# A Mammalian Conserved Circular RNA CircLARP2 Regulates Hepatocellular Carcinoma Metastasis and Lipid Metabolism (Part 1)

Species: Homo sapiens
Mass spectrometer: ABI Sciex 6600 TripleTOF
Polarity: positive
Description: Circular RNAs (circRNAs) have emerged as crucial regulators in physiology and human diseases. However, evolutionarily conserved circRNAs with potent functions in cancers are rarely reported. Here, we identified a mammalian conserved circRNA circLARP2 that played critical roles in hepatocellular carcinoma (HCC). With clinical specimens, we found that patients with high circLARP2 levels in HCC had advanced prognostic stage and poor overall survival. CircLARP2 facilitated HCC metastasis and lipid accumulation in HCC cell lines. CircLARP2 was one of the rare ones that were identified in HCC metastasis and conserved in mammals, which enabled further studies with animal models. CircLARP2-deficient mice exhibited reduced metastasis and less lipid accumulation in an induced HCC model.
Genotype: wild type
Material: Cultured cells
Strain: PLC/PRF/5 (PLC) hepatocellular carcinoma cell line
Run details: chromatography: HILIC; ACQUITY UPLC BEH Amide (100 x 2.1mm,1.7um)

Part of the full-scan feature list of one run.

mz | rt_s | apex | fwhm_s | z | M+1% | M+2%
229.156 | 485 | 2.2e3 | 7 | - | - | -
542.062 | 485 | 2.0e3 | 9 | - | - | -
188.616 | 485 | 1.9e3 | 3 | - | - | -
426.009 | 485 | 1.8e3 | 5 | - | - | -
400.147 | 486 | 4.5e3 | 16 | - | - | -
282.117 | 486 | 3.9e3 | 18 | - | - | -
333.059 | 486 | 2.9e3 | 5 | - | - | -
700.335 | 486 | 2.5e3 | 5 | - | - | -
426.003 | 486 | 2.4e3 | 8 | - | - | -
475.165 | 486 | 2.3e3 | 3 | - | - | -
299.053 | 486 | 2.1e3 | 7 | - | - | -
343.143 | 486 | 2.1e3 | 15 | - | - | -
232.166 | 486 | 7.0e3 | 5 | - | - | -
335.060 | 486 | 7.0e3 | 10 | - | - | -
342.854 | 486 | 4.5e3 | 3 | - | - | -
293.098 | 486 | 3.8e3 | 6 | - | - | -
601.329 | 486 | 3.4e3 | 9 | - | - | -
425.102 | 486 | 2.8e3 | 3 | - | - | -
445.077 | 486 | 2.8e3 | 5 | - | - | -
74.096 | 486 | 2.3e3 | 26 | - | - | -
250.037 | 487 | 5.6e3 | 9 | 1 | 23 | -
449.077 | 487 | 4.4e3 | 10 | - | - | -
203.044 | 487 | 2.7e3 | 5 | - | - | -
506.954 | 488 | 5.8e3 | 5 | - | - | -
380.126 | 488 | 4.3e3 | 5 | - | - | -
306.214 | 488 | 2.8e3 | 5 | - | - | -
409.109 | 488 | 2.7e3 | 13 | - | - | -
869.209 | 488 | 2.7e3 | 21 | - | - | -
262.131 | 488 | 2.7e3 | 9 | - | - | -
310.110 | 488 | 2.2e3 | 13 | - | - | -
791.860 | 488 | 2.1e3 | 3 | - | - | -
352.224 | 488 | 2.1e3 | 5 | - | - | -
334.214 | 488 | 2.0e3 | 5 | - | - | -
501.998 | 488 | 1.0e4 | 5 | - | - | -
406.142 | 488 | 8.9e3 | 5 | 1 | 24 | -
378.112 | 488 | 6.3e3 | 3 | - | - | -
234.130 | 488 | 5.6e3 | 5 | - | - | -
444.061 | 488 | 4.5e3 | 6 | 2 | 40 | -
241.894 | 488 | 4.4e3 | 5 | - | - | -
887.117 | 488 | 4.4e3 | 5 | 1 | 38 | -
969.162 | 488 | 3.8e3 | 3 | - | - | -
179.128 | 488 | 3.1e3 | 6 | - | - | -
893.798 | 488 | 2.4e3 | 3 | - | - | -
969.494 | 488 | 2.3e3 | 4 | - | - | -
189.131 | 488 | 1.8e3 | 4 | - | - | -
185.128 | 489 | 1.3e4 | 7 | 2 | 29 | -
260.194 | 489 | 6.0e3 | 15 | - | - | -
240.172 | 489 | 5.5e3 | 5 | - | - | -
444.031 | 489 | 3.4e3 | 10 | - | - | -
158.948 | 489 | 2.8e3 | 7 | - | - | -
284.080 | 489 | 2.1e3 | 5 | - | - | -
502.994 | 489 | 2.1e3 | 9 | - | - | -
186.019 | 489 | 2.0e3 | 7 | - | - | -
744.079 | 490 | 1.3e4 | 4 | 1 | 30 | 11
241.029 | 490 | 1.1e4 | 27 | - | - | -
205.154 | 490 | 5.8e3 | 11 | - | - | -
492.265 | 490 | 4.5e3 | 4 | - | - | -
622.028 | 490 | 3.7e3 | 5 | - | - | -
282.121 | 490 | 3.3e3 | 4 | - | - | -
604.018 | 490 | 3.2e3 | 4 | - | - | -
499.111 | 490 | 3.1e3 | 4 | - | - | -
578.119 | 490 | 2.6e3 | 5 | - | - | -
486.752 | 490 | 2.3e3 | 3 | - | - | -
262.127 | 490 | 2.2e3 | 4 | - | - | -
343.147 | 490 | 2.0e3 | 17 | - | - | -
343.230 | 490 | 2.8e3 | 8 | 1 | 37 | -
278.573 | 491 | 9.3e3 | 3 | - | - | -
189.158 | 491 | 8.6e3 | 15 | - | - | -
635.136 | 491 | 7.1e3 | 3 | 1 | 40 | -
196.075 | 491 | 5.0e3 | 2 | - | - | -
688.049 | 491 | 2.6e3 | 3 | - | - | -
194.114 | 491 | 2.0e3 | 10 | - | - | -
308.082 | 492 | 1.1e4 | 4 | 2 | 19 | -
342.015 | 492 | 2.1e3 | 7 | - | - | -
186.054 | 492 | 2.0e3 | 4 | - | - | -
234.087 | 492 | 1.3e4 | 4 | 1 | 12 | -
483.988 | 492 | 4.4e3 | 6 | - | - | -
818.203 | 492 | 4.1e3 | 5 | - | - | -
558.124 | 492 | 2.6e3 | 3 | - | - | -
353.126 | 493 | 1.3e4 | 8 | - | - | -
1073.183 | 493 | 3.5e3 | 3 | - | - | -
796.218 | 493 | 2.2e3 | 6 | - | - | -
889.793 | 494 | 9.5e3 | 3 | - | - | -
379.135 | 494 | 4.5e3 | 2 | - | - | -
224.078 | 494 | 2.7e3 | 7 | - | - | -
531.132 | 494 | 2.0e3 | 8 | - | - | -
146.983 | 494 | 6.8e3 | 3 | - | - | -
263.051 | 494 | 6.5e3 | 6 | - | - | -
485.305 | 494 | 6.1e3 | 6 | 1 | 33 | -
282.038 | 494 | 3.3e3 | 11 | - | - | -
440.288 | 494 | 2.0e3 | 3 | - | - | -
123.054 | 495 | 3.4e3 | 6 | - | - | -
573.182 | 495 | 2.0e3 | 4 | - | - | -
80.973 | 496 | 9.1e3 | 15 | - | - | -
243.074 | 496 | 7.6e3 | 8 | - | - | -
184.759 | 496 | 2.8e3 | 8 | - | - | -
428.100 | 496 | 8.6e3 | 10 | - | - | -
282.045 | 496 | 2.0e3 | 4 | - | - | -
610.155 | 496 | 2.0e3 | 9 | - | - | -
371.602 | 497 | 1.1e4 | 3 | - | - | -
742.194 | 497 | 7.4e3 | 3 | - | - | -
284.052 | 497 | 6.0e3 | 6 | - | - | -
288.174 | 497 | 4.2e3 | 11 | - | - | -
183.543 | 497 | 2.5e3 | 4 | - | - | -
168.065 | 497 | 2.0e3 | 6 | - | - | -
1037.186 | 497 | 1.1e4 | 3 | - | - | -
189.161 | 497 | 1.1e4 | 10 | - | - | -
509.073 | 497 | 2.0e3 | 8 | - | - | -
232.168 | 498 | 1.1e4 | 131 | - | - | -
222.026 | 498 | 7.6e3 | 9 | - | - | -
755.248 | 498 | 2.0e3 | 7 | - | - | -
348.068 | 499 | 2.5e3 | 4 | - | - | -
572.182 | 499 | 8.4e3 | 11 | - | - | -
733.263 | 499 | 6.8e3 | 8 | 1 | 18 | -
592.311 | 499 | 5.3e3 | 7 | - | - | -
466.306 | 499 | 3.4e3 | 6 | - | - | -
319.996 | 499 | 3.3e3 | 4 | - | - | -
184.516 | 499 | 3.3e3 | 6 | - | - | -
610.155 | 499 | 2.0e3 | 9 | - | - | -
366.001 | 500 | 1.4e4 | 15 | 1 | 16 | -
370.145 | 500 | 7.3e3 | 8 | - | - | -
250.090 | 500 | 4.0e3 | 8 | - | - | -
386.210 | 500 | 2.0e3 | 8 | - | - | -
357.242 | 501 | 2.0e3 | 5 | - | - | -
184.688 | 501 | 2.0e3 | 4 | - | - | -
147.109 | 501 | 6.2e3 | 6 | - | - | -
582.209 | 501 | 5.3e3 | 5 | - | - | -
572.193 | 502 | 8.7e3 | 6 | - | - | -
105.110 | 502 | 7.3e3 | 3 | - | - | -
359.185 | 502 | 5.9e3 | 9 | - | - | -
228.082 | 502 | 4.7e3 | 9 | - | - | -
134.025 | 502 | 4.5e3 | 3 | - | - | -
264.036 | 502 | 3.1e3 | 4 | - | - | -
126.003 | 502 | 2.0e3 | 18 | - | - | -
189.178 | 502 | 2.0e3 | 16 | - | - | -
184.803 | 503 | 2.4e3 | 3 | - | - | -
340.997 | 503 | 2.0e3 | 4 | - | - | -
207.055 | 503 | 2.6e3 | 8 | - | - | -
203.048 | 503 | 2.6e3 | 4 | - | - | -
364.199 | 503 | 2.3e3 | 5 | - | - | -
223.075 | 504 | 1.6e4 | 18 | - | - | -
147.113 | 504 | 1.1e4 | 32 | - | - | -
370.246 | 504 | 3.8e3 | 4 | - | - | -
592.162 | 504 | 3.7e3 | 4 | - | - | -
304.026 | 504 | 3.4e3 | 6 | - | - | -
390.122 | 504 | 6.0e3 | 14 | - | - | -
582.204 | 504 | 5.7e3 | 7 | - | - | -
319.991 | 504 | 2.5e3 | 3 | - | - | -
71.072 | 504 | 2.4e3 | 19 | - | - | -
205.083 | 504 | 2.0e3 | 5 | - | - | -
258.108 | 504 | 2.0e3 | 6 | - | - | -
352.116 | 504 | 2.0e3 | 6 | - | - | -
405.088 | 504 | 2.0e3 | 2 | - | - | -
203.151 | 505 | 1.2e4 | 4 | - | - | -
184.708 | 505 | 5.9e3 | 3 | - | - | -
288.176 | 505 | 3.2e3 | 7 | - | - | -
204.148 | 505 | 2.0e3 | 5 | - | - | -
337.900 | 505 | 2.0e3 | 4 | - | - | -
246.181 | 505 | 4.5e3 | 3 | - | - | -
198.092 | 505 | 3.1e3 | 5 | - | - | -
348.063 | 505 | 2.0e3 | 6 | - | - | -
573.191 | 505 | 2.0e3 | 2 | - | - | -
592.152 | 505 | 2.0e3 | 5 | - | - | -
282.045 | 505 | 2.0e3 | 4 | - | - | -
793.431 | 505 | 6.7e3 | 4 | 2 | 89 | -
487.094 | 505 | 3.2e3 | 18 | - | - | -
242.645 | 505 | 2.9e3 | 3 | - | - | -
509.083 | 505 | 2.7e3 | 2 | - | - | -
146.981 | 506 | 8.6e3 | 15 | - | - | -
222.029 | 506 | 7.2e3 | 11 | - | - | -
260.199 | 506 | 3.0e3 | 7 | - | - | -
284.053 | 507 | 2.2e3 | 9 | - | - | -
198.088 | 507 | 2.0e3 | 3 | - | - | -
793.926 | 507 | 4.7e3 | 3 | - | - | -
428.032 | 507 | 4.4e3 | 23 | - | - | -
429.099 | 507 | 2.7e3 | 5 | - | - | -
592.162 | 507 | 2.3e3 | 3 | - | - | -
572.182 | 508 | 7.2e3 | 3 | - | - | -
355.149 | 508 | 5.3e3 | 4 | - | - | -
794.427 | 508 | 2.0e3 | 6 | - | - | -
171.146 | 508 | 3.8e3 | 2 | - | - | -
664.108 | 508 | 2.3e3 | 6 | - | - | -
428.107 | 509 | 9.3e3 | 3 | - | - | -
170.057 | 509 | 4.0e3 | 3 | - | - | -
249.058 | 509 | 1.9e3 | 2 | - | - | -
232.168 | 509 | 1.1e4 | 43 | - | - | -
207.059 | 509 | 3.6e3 | 5 | - | - | -
370.248 | 509 | 3.4e3 | 4 | - | - | -
260.195 | 509 | 2.5e3 | 9 | - | - | -
359.189 | 509 | 5.2e3 | 4 | - | - | -
230.187 | 509 | 3.5e3 | 2 | - | - | -
370.254 | 509 | 1.9e3 | 4 | - | - | -
130.086 | 509 | 1.4e4 | 48 | - | - | -
337.896 | 509 | 3.5e3 | 2 | - | - | -
427.754 | 509 | 2.4e3 | 5 | - | - | -
74.095 | 509 | 1.9e3 | 5 | - | - | -
205.154 | 509 | 1.1e4 | 11 | - | - | -
184.511 | 509 | 2.0e3 | 2 | - | - | -
228.081 | 509 | 1.9e3 | 3 | - | - | -
222.030 | 510 | 5.7e3 | 4 | - | - | -
